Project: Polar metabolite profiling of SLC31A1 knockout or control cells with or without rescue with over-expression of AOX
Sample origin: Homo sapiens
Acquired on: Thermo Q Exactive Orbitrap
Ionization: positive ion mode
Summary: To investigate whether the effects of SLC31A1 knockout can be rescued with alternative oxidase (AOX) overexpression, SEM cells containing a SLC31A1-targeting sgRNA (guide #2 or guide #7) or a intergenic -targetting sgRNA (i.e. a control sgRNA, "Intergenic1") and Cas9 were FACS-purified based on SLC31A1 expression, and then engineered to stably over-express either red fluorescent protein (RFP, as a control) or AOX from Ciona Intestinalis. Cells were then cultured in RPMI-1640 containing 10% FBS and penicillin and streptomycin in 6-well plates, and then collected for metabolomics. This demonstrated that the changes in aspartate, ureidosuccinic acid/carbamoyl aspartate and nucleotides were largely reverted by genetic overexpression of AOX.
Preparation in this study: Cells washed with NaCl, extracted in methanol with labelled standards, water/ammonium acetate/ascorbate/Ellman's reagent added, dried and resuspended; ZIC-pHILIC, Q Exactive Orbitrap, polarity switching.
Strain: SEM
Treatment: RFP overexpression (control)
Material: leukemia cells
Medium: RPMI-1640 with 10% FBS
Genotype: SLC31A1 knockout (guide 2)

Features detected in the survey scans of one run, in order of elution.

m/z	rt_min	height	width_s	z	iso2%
289.066	11.50	4.1e4	14	-	-
255.009	11.53	6.2e4	25	-	-
344.990	11.53	3.8e4	11	-	-
540.101	11.53	3.5e4	9	-	-
203.150	11.55	2.9e5	20	-	-
190.119	11.55	1.9e5	49	-	-
428.082	11.55	1.6e5	20	-	-
248.076	11.55	1.5e5	15	-	-
376.086	11.55	1.5e5	18	-	-
359.058	11.55	1.1e5	63	-	-
590.088	11.55	1.0e5	14	-	-
220.093	11.55	8.8e4	15	-	-
445.096	11.55	7.5e4	85	-	-
427.086	11.55	5.2e4	17	-	-
988.509	11.55	4.1e4	17	-	-
557.125	11.55	4.0e4	11	-	-
259.092	11.55	3.5e4	17	-	-
449.089	11.58	1.0e5	80	-	-
495.095	11.58	8.0e4	14	-	-
830.337	11.58	4.4e4	21	-	-
404.117	11.58	4.1e4	12	-	-
475.083	11.58	3.9e4	21	-	-
333.056	11.58	3.8e4	12	-	-
160.133	11.58	3.1e4	253	-	-
613.154	11.60	1.8e5	17	1	-
123.079	11.60	8.6e4	61	-	-
343.065	11.60	6.9e4	18	-	-
410.072	11.60	6.4e4	52	-	-
619.162	11.63	3.9e5	14	1	10
454.096	11.63	2.7e5	14	1	-
199.108	11.63	8.4e4	80	-	-
830.505	11.63	5.7e4	15	-	-
616.158	11.63	3.8e4	12	-	-
476.078	11.63	3.5e4	6	-	-
246.108	11.63	3.4e4	41	-	-
409.096	11.65	2.4e5	54	1	-
210.105	11.65	4.5e4	61	-	-
630.147	11.65	3.3e4	17	-	-
510.145	11.65	3.1e4	40	-	-
263.087	11.68	2.8e5	15	1	-
208.093	11.68	2.8e5	38	-	-
411.112	11.68	2.6e5	21	-	-
312.092	11.68	2.0e5	18	-	-
486.108	11.68	1.6e5	14	-	-
245.077	11.68	1.3e5	15	-	-
277.055	11.68	9.4e4	17	-	-
142.939	11.68	4.5e4	9	-	-
184.099	11.68	4.3e4	51	-	-
603.140	11.68	4.0e4	17	-	-
331.001	11.68	3.2e4	12	-	-
249.072	11.71	1.6e5	14	-	-
340.122	11.71	1.2e5	12	-	-
97.028	11.71	5.6e4	12	-	-
332.974	11.71	4.9e4	15	-	-
532.131	11.71	4.7e4	29	-	-
389.032	11.73	8.5e4	35	-	-
215.081	11.73	4.1e4	11	-	-
384.076	11.76	2.8e5	18	1	29
183.029	11.76	9.8e4	18	-	-
621.439	11.76	7.7e4	26	-	-
280.066	11.76	4.2e4	9	-	-
491.063	11.76	4.0e4	12	-	-
179.064	11.76	3.0e4	230	-	-
356.081	11.78	2.1e5	34	-	-
507.026	11.78	1.2e5	15	-	-
484.975	11.78	1.2e5	18	-	-
621.314	11.78	8.1e4	44	-	-
887.050	11.78	5.7e4	9	-	-
522.009	11.78	5.6e4	17	-	-
302.050	11.78	4.8e4	41	-	-
506.942	11.78	4.0e4	12	-	-
994.303	11.78	3.9e4	28	-	-
152.056	11.81	3.5e5	20	-	-
466.012	11.81	3.5e5	17	1	-
502.002	11.81	9.8e4	15	-	-
710.645	11.81	6.4e4	37	-	-
547.973	11.81	5.3e4	20	-	-
299.039	11.81	4.5e4	18	-	-
503.998	11.81	3.6e4	14	-	-
308.108	11.81	3.4e4	11	-	-
481.986	11.81	3.4e4	15	-	-
487.995	11.81	3.3e4	15	-	-
401.101	11.81	3.2e4	6	-	-
828.252	11.83	3.5e5	21	-	-
262.050	11.83	2.1e5	23	-	-
710.359	11.83	1.6e5	32	-	-
249.108	11.83	1.3e5	8	-	-
710.502	11.83	1.2e5	28	-	-
827.751	11.83	8.5e4	21	-	-
379.086	11.83	7.4e4	130	-	-
292.982	11.83	5.1e4	11	-	-
441.100	11.83	4.4e4	20	-	-
823.424	11.83	3.6e4	29	-	-
227.183	11.83	3.2e4	308	-	-
482.113	11.83	3.1e4	89	-	-
709.929	11.86	4.0e5	29	-	-
297.056	11.86	2.3e5	15	1	14
370.096	11.86	1.1e5	15	-	-
256.030	11.86	9.9e4	18	-	-
310.008	11.86	8.9e4	12	-	-
